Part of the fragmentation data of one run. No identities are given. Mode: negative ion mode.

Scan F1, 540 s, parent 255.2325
mass/charge,Int.
237.2236,0.01
255.2325,1.00

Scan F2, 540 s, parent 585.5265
mass/charge,Int.
255.2326,1.00
256.2358,0.19

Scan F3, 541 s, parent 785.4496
mass/charge,Int.
126.9044,0.32
138.9384,0.03
255.2287,0.04
785.4501,1.00

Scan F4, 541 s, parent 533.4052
mass/charge,Int.
126.9045,0.38
255.2328,0.30
337.3082,0.06
473.3842,1.00
474.3876,0.46
475.3848,0.05

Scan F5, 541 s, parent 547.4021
mass/charge,Int.
126.9043,0.52
229.1817,0.37
237.2181,0.13
467.2162,0.14
547.3998,1.00

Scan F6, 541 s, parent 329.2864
mass/charge,Int.
126.9051,0.04
225.7699,0.04
269.2512,0.07
311.2756,0.15
313.2576,0.09
329.2873,1.00

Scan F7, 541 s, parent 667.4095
mass/charge,Int.
126.9044,1.00
255.2325,0.38
409.2603,0.19
667.4099,0.45

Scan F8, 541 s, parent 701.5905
mass/charge,Int.
126.9047,0.77
255.2317,0.28
641.5710,1.00
642.5750,0.58
643.5736,0.20

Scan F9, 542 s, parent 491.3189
mass/charge,Int.
121.0633,0.05
126.9054,0.04
491.3204,1.00

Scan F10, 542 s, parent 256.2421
mass/charge,Int.
237.2229,1.00

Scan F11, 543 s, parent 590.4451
mass/charge,Int.
126.9051,0.18
255.2315,0.15
256.2366,0.04
257.2377,0.04
283.1065,0.04
509.3320,0.05
590.4453,1.00

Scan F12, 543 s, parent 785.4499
mass/charge,Int.
112.9849,0.05
126.9051,0.59
216.8358,0.05
783.4495,0.05
785.4518,1.00

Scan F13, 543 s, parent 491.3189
mass/charge,Int.
126.9043,0.07
491.3188,1.00

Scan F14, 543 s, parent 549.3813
mass/charge,Int.
126.9042,0.19
141.0176,0.08
229.1810,1.00
230.1845,0.22
255.2331,0.17
531.3647,0.07
533.3455,0.10
549.3799,0.13

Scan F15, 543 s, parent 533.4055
mass/charge,Int.
124.9902,0.05
126.9050,0.50
255.2325,0.12
473.3824,1.00
474.3880,0.43
475.3861,0.14

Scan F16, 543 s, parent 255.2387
mass/charge,Int.
237.2212,1.00

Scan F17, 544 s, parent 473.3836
mass/charge,Int.
139.0735,0.12
387.2746,0.12
473.3847,1.00

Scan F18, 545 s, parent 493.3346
mass/charge,Int.
363.1884,0.01
491.3164,0.01
493.3343,1.00

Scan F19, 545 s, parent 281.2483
mass/charge,Int.
263.2435,0.01
281.2483,1.00

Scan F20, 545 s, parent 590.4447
mass/charge,Int.
126.9048,0.72
255.2328,0.29
256.2358,0.51
257.2363,0.14
281.2513,0.15
282.2505,0.24
493.3320,0.52
590.4410,1.00

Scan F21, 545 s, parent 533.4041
mass/charge,Int.
126.9050,0.28
312.2920,0.05
337.3071,0.07
473.3831,1.00
474.3871,0.26
475.3922,0.09

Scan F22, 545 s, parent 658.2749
mass/charge,Int.
126.9053,1.00
611.3334,0.07

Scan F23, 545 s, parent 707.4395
mass/charge,Int.
126.9055,1.00
426.2944,0.11
707.4424,0.38

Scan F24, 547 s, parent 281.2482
mass/charge,Int.
281.2481,1.00

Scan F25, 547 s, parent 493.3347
mass/charge,Int.
363.1856,0.01
493.3351,1.00

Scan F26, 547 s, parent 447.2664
mass/charge,Int.
283.2638,0.56
363.1845,0.91
433.2697,0.48
447.2652,1.00

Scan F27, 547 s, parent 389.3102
mass/charge,Int.
329.2829,1.00

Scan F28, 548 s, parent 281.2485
mass/charge,Int.
281.2033,0.01
281.2486,1.00

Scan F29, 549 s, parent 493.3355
mass/charge,Int.
363.1860,0.01
433.2586,0.01
493.3350,1.00

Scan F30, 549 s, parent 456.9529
mass/charge,Int.
126.9048,0.30
385.8700,0.03
409.2663,0.02
456.9532,1.00

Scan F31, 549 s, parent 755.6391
mass/charge,Int.
126.9058,0.06
281.2485,1.00
282.2525,0.11

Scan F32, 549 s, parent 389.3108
mass/charge,Int.
329.2907,1.00

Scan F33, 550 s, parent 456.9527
mass/charge,Int.
126.9054,0.42
281.2484,0.02
456.9531,1.00

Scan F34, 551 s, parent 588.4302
mass/charge,Int.
126.9045,0.71
213.8345,0.06
255.2328,0.96
256.1958,0.06
256.2359,0.61
257.2400,0.08
281.2493,1.00
282.2513,0.26
588.4284,0.42

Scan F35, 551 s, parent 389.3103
mass/charge,Int.
126.9051,1.00
329.2820,1.00

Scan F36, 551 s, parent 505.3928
mass/charge,Int.
126.9054,0.18
382.9613,0.11
463.2681,0.09
505.3915,1.00

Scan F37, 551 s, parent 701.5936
mass/charge,Int.
126.9046,0.28
255.2311,0.05
295.2281,0.04
312.2953,0.15
407.2596,0.06
641.5727,1.00
642.5746,0.49
642.6220,0.04
643.5842,0.08
656.4233,0.07

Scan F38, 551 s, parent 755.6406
mass/charge,Int.
112.9859,0.05
126.9047,0.07
281.2485,1.00
282.2525,0.14

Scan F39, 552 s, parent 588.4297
mass/charge,Int.
112.9855,0.09
126.9044,0.48
255.2336,1.00
256.2358,0.61
281.2485,0.57
282.2518,0.13
588.4323,0.41

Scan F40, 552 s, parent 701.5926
mass/charge,Int.
126.9049,0.46
312.2905,0.14
476.2721,0.07
641.5718,1.00
642.5740,0.45
643.5782,0.18

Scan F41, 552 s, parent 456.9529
mass/charge,Int.
126.9048,0.42
385.8657,0.04
409.2541,0.04
412.2552,0.03
456.9519,1.00

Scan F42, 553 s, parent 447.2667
mass/charge,Int.
126.9060,0.54
363.1835,0.75
433.2544,0.32
447.2667,1.00

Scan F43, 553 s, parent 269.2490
mass/charge,Int.
269.2481,1.00

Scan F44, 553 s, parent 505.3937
mass/charge,Int.
281.0486,0.17
505.3951,1.00

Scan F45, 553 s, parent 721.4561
mass/charge,Int.
126.9044,1.00
255.2327,0.11
281.2486,0.23
644.2822,0.11
721.4553,0.52

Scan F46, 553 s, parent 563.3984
mass/charge,Int.
126.9055,0.71
229.1816,1.00
243.1987,0.25
255.2336,0.31
256.2343,0.09
281.2481,0.74
282.2507,0.15
319.1963,0.12
333.2113,0.11
563.3951,0.20

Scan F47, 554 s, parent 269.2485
mass/charge,Int.
225.2216,0.01
269.2491,1.00

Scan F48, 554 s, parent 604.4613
mass/charge,Int.
126.9044,0.49
270.2474,0.06
602.4449,0.05
604.4588,1.00

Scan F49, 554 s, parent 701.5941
mass/charge,Int.
126.9054,0.36
312.2935,0.13
313.2962,0.04
641.5738,1.00
642.5751,0.43
643.5706,0.14

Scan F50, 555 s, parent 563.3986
mass/charge,Int.
126.9048,0.13
229.1803,0.86
230.1858,0.12
243.1961,1.00
244.2034,0.12
255.2330,0.60
256.2353,0.10
281.2487,0.47
319.1958,0.12
563.4014,0.26

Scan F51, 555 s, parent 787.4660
mass/charge,Int.
126.9057,0.83
227.1995,0.12
531.3730,0.09
749.9496,0.09
785.4483,0.12
787.4655,1.00

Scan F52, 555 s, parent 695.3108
mass/charge,Int.
126.9043,0.86
255.2338,0.28
391.2137,0.19
695.3153,1.00

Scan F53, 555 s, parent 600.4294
mass/charge,Int.
126.9046,0.53
269.2485,1.00
270.2531,0.17
535.3500,0.07
600.4269,0.09

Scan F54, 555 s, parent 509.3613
mass/charge,Int.
255.2314,1.00
465.3111,0.23

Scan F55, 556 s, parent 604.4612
mass/charge,Int.
126.9047,0.68
270.2528,0.11
504.6905,0.07
604.4628,1.00

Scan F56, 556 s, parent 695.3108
mass/charge,Int.
126.9051,1.00
695.3065,0.81

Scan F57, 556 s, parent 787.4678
mass/charge,Int.
126.9049,0.70
705.3656,0.10
785.4411,0.13
785.6703,0.14
787.4664,1.00

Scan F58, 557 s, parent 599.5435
mass/charge,Int.
126.9045,0.26
269.2488,1.00
270.2523,0.21
533.3527,0.08
534.3543,0.05

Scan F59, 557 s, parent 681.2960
mass/charge,Int.
126.9044,1.00

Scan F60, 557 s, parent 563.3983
mass/charge,Int.
126.9041,0.71
229.1808,0.84
243.1974,1.00
244.2045,0.26
255.2328,0.73
256.2389,0.45
281.2514,0.31
333.2113,0.12
561.4326,0.14
563.4009,0.43

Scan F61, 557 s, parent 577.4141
mass/charge,Int.
126.9040,1.00
227.1974,0.37
243.1978,0.80
269.2513,0.67
438.8223,0.28
577.4146,0.49

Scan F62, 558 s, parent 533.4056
mass/charge,Int.
126.9042,0.20
473.3853,1.00
474.3881,0.37
475.3855,0.06
531.4033,0.04

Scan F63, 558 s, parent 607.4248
mass/charge,Int.
126.9045,0.23
223.0543,0.11
257.2119,1.00
258.2168,0.33
349.2063,0.43
350.2086,0.08
531.3655,0.07
605.4294,0.07
605.4641,0.14
607.4239,0.94

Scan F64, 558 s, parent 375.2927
mass/charge,Int.
223.0610,0.95
300.8657,1.00

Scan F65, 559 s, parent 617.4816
mass/charge,Int.
126.9054,1.00
270.2520,0.20
363.1727,0.22
363.1888,0.28
531.3713,0.42
601.4225,0.19
601.4529,0.30
602.4518,0.21

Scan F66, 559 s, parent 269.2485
mass/charge,Int.
251.2402,0.01
269.2483,1.00

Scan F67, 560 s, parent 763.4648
mass/charge,Int.
126.9051,0.17
529.2562,0.02
761.3995,0.02
763.4664,1.00

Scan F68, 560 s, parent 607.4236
mass/charge,Int.
126.9046,0.39
172.0950,0.05
257.2127,1.00
258.2169,0.06
349.2071,0.16
531.3741,0.05
607.4258,0.38

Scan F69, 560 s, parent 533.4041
mass/charge,Int.
126.9049,0.33
473.3851,1.00
474.3863,0.38
475.3870,0.10

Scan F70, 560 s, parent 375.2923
mass/charge,Int.
281.2478,1.00

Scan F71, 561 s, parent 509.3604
mass/charge,Int.
126.9046,1.00
201.9474,0.18
255.2348,0.63

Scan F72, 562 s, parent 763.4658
mass/charge,Int.
126.9048,0.17
225.0089,0.04
763.4646,1.00

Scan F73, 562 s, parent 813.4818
mass/charge,Int.
122.9754,0.01
126.9053,0.10
491.3200,0.01
813.4816,1.00

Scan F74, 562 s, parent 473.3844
mass/charge,Int.
126.9038,0.26
473.3860,1.00

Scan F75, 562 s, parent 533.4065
mass/charge,Int.
126.9051,0.26
473.3835,1.00
474.3870,0.43
475.3906,0.06

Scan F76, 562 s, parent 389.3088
mass/charge,Int.
329.2883,0.84
330.2966,1.00

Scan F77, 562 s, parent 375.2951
mass/charge,Int.
281.2517,1.00
307.2625,0.82

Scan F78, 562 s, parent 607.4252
mass/charge,Int.
126.9047,1.00
211.2025,0.06
257.2135,0.24
258.2187,0.10
323.2924,0.05
350.1971,0.05
531.3722,0.06
553.9385,0.06
605.4490,0.06
607.4303,0.33

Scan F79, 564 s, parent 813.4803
mass/charge,Int.
126.9048,0.06
255.2332,0.01
475.8043,0.01
813.4807,1.00

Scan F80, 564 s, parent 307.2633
mass/charge,Int.
307.2639,1.00

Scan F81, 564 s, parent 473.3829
mass/charge,Int.
219.0885,0.14
359.2910,0.21
458.2925,0.12
473.3839,1.00

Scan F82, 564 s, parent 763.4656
mass/charge,Int.
126.9055,0.25
255.2306,0.05
289.1689,0.04
329.2836,0.04
415.2451,0.04
535.2488,0.05
763.4662,1.00

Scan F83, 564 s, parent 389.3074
mass/charge,Int.
329.2891,1.00

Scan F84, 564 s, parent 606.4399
mass/charge,Int.
126.9047,1.00
257.2129,0.29
349.2068,0.12
604.4639,0.18
606.4398,0.80

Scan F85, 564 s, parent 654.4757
mass/charge,Int.
126.9050,1.00
654.4730,0.77

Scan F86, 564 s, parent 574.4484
mass/charge,Int.
126.9033,0.11
147.9615,0.04
243.1947,0.13
269.2502,0.32
270.2538,0.04
572.4330,0.14
574.4508,1.00

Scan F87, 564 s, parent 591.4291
mass/charge,Int.
126.9045,1.00
161.1016,0.34
257.2117,0.98
333.2098,0.50
349.2049,0.58
350.2070,0.19
533.3494,0.49
534.3476,0.18
589.4133,0.16
591.4283,0.84

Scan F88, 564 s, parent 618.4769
mass/charge,Int.
126.9052,0.96
363.1841,0.17
364.1831,0.09
531.3647,0.12
531.3814,0.10
532.3717,0.08
533.3806,0.07
601.4454,0.14
602.4095,0.07
618.4767,1.00

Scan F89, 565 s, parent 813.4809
mass/charge,Int.
126.9043,0.06
214.8375,0.01
427.1024,0.02
489.3557,0.02
813.4819,1.00

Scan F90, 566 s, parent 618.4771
mass/charge,Int.
126.9042,0.67
255.2354,0.06
363.1817,0.17
531.3768,0.04
601.4514,0.10
602.4522,0.07
616.4234,0.06
618.4766,1.00

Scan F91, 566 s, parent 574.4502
mass/charge,Int.
126.9051,0.28
243.1953,0.13
257.2093,0.07
269.2472,0.33
270.2518,0.04
574.4498,1.00

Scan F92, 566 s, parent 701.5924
mass/charge,Int.
126.9052,0.17
641.5709,1.00
642.5766,0.46
643.5745,0.09

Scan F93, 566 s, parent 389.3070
mass/charge,Int.
329.2885,1.00

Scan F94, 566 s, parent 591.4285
mass/charge,Int.
126.9045,1.00
161.0993,0.14
239.1982,0.16
255.1930,0.11
257.2130,0.46
333.2124,0.27
334.2152,0.07
349.2049,0.30
533.3535,0.25
591.4312,0.34

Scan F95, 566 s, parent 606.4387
mass/charge,Int.
126.9047,1.00
199.8246,0.12
257.2130,0.20
531.1855,0.12
542.5963,0.13
604.4274,0.14
604.4492,0.14
606.4411,0.69

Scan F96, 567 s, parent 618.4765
mass/charge,Int.
126.9045,0.69
350.2422,0.07
363.1816,0.10
365.1809,0.07
531.3740,0.10
532.3755,0.11
533.3765,0.07
601.4421,0.15
603.4486,0.08
618.4755,1.00

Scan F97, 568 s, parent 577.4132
mass/charge,Int.
126.9044,0.37
227.2037,0.26
243.1962,0.99
257.2118,0.84
269.2489,0.53
270.2494,0.20
319.1915,0.18
349.2049,0.38
575.4535,0.34
577.4138,1.00

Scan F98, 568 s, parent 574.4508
mass/charge,Int.
126.9043,0.18
243.1976,0.08
269.2479,0.50
490.7097,0.06
574.4483,1.00

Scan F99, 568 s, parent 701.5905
mass/charge,Int.
126.9046,0.16
312.2899,0.05
641.5705,1.00
642.5743,0.47
643.5746,0.12

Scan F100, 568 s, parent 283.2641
mass/charge,Int.
282.2514,0.83
283.2653,1.00

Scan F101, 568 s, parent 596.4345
mass/charge,Int.
126.9037,0.11
161.0995,0.07
162.0990,0.07
269.2483,0.60
531.3716,0.35
532.3752,0.22
533.3507,0.99
534.3530,0.41
535.3495,0.08
596.4366,1.00

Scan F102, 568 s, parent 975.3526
mass/charge,Int.
126.9048,0.62
847.4453,0.14
975.3522,1.00

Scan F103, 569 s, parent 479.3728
mass/charge,Int.
126.9044,1.00

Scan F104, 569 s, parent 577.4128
mass/charge,Int.
126.9044,0.30
227.2028,0.17
228.2065,0.13
243.1965,0.43
257.2122,0.39
270.2546,0.14
335.1894,0.13
349.2044,0.46
575.4550,0.12
577.4118,1.00

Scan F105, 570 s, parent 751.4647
mass/charge,Int.
126.9045,1.00
751.4659,0.56

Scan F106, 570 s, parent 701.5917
mass/charge,Int.
126.9045,0.24
281.2436,0.05
641.5728,1.00
642.5761,0.52
643.5738,0.18

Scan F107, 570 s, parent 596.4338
mass/charge,Int.
126.9030,0.10
161.0981,0.16
269.2484,0.42
531.3718,0.38
532.3725,0.18
533.3519,0.94
534.3535,0.37
596.4350,1.00

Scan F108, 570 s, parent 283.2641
mass/charge,Int.
282.2508,0.66
283.2647,1.00

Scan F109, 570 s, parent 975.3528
mass/charge,Int.
126.9049,0.24
847.4464,0.08
975.3540,1.00

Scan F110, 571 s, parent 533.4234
mass/charge,Int.
126.9049,0.15
473.3840,0.84
474.3853,0.33
475.3923,0.07
533.4235,1.00

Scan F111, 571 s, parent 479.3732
mass/charge,Int.
126.9057,1.00

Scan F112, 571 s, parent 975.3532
mass/charge,Int.
126.9038,0.46
177.9219,0.10
205.1597,0.11
226.0106,0.09
847.4427,0.13
975.3549,1.00

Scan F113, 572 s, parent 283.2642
mass/charge,Int.
282.2506,1.00
283.2656,0.55

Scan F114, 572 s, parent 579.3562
mass/charge,Int.
126.9021,0.41
241.2149,0.51
243.1953,0.71
534.3481,0.44
577.4130,1.00

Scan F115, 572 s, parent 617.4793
mass/charge,Int.
126.9047,1.00
363.1792,0.07
363.1835,0.06
364.1862,0.04
531.3676,0.12
532.3737,0.08
601.4484,0.15
603.4485,0.04
617.4849,0.07

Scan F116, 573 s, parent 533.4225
mass/charge,Int.
126.9057,0.13
473.3847,1.00
474.3869,0.32
475.3849,0.07
533.4236,0.59

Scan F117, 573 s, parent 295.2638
mass/charge,Int.
207.5296,0.06
295.2633,1.00

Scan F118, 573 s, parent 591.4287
mass/charge,Int.
126.9053,0.22
161.0999,0.08
241.2185,0.05
257.2115,1.00
258.2165,0.16
333.2092,0.09
349.2039,0.25
533.3530,0.11
591.4285,0.56

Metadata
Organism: Asparagopsis taxiformis
Acquired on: Bruker timsTOF
Preparation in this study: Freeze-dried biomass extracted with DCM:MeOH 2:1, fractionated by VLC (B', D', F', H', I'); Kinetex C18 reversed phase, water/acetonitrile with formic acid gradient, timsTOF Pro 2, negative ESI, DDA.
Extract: crude extract
Time: Summer
Material: gametophyte thalli
Sampling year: 2021
Study: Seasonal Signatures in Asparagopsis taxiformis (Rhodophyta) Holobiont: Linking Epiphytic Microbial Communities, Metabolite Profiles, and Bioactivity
